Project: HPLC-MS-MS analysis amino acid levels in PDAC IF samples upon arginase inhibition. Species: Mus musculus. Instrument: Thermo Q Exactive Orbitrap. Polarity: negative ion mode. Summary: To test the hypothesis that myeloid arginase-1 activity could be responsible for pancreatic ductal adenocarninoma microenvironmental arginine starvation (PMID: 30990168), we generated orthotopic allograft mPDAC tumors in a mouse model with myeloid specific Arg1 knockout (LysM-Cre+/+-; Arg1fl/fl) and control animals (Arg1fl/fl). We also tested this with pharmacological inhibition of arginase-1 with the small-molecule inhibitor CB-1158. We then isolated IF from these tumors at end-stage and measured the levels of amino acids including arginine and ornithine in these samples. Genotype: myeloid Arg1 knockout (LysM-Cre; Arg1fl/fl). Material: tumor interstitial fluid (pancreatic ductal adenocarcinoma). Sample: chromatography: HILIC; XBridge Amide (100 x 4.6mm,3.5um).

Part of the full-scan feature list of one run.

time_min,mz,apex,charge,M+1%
11.80,214.023,3.0e4,-,-
11.80,274.026,2.0e4,-,-
11.80,213.086,2.0e4,-,-
11.80,185.046,1.6e4,-,-
11.80,141.055,1.6e4,-,-
11.80,127.999,1.5e4,-,-
11.80,257.114,1.4e4,-,-
11.83,112.052,6.1e5,-,-
11.83,220.096,4.5e5,-,-
11.83,137.096,4.2e5,-,-
11.83,234.081,1.7e5,-,-
11.83,312.059,1.0e5,-,-
11.83,163.073,7.5e4,-,-
11.83,212.026,6.4e4,-,-
11.83,296.083,6.4e4,-,-
11.83,315.150,5.4e4,-,-
11.83,397.154,1.7e4,-,-
11.83,311.169,1.6e4,-,-
11.83,113.036,1.6e4,-,-
11.83,132.973,1.5e4,-,-
11.85,139.098,2.8e4,-,-
11.85,136.087,2.1e4,-,-
11.85,120.035,1.3e4,-,-
11.88,87.009,3.6e5,-,-
11.88,85.008,3.1e4,-,-
11.88,121.014,2.4e4,-,-
11.88,127.999,1.5e4,-,-
11.88,158.061,1.4e4,-,-
11.88,144.030,1.3e4,-,-
11.90,138.088,2.7e5,-,-
11.90,135.030,9.5e4,-,-
11.90,189.124,9.1e4,-,-
11.90,238.068,3.2e4,-,-
11.90,88.989,1.9e4,-,-
11.90,136.093,1.9e4,-,-
11.90,141.063,1.8e4,-,-
11.90,115.021,1.5e4,-,-
11.92,138.099,2.9e5,-,-
11.92,89.002,1.0e5,-,-
11.92,276.128,4.8e4,-,-
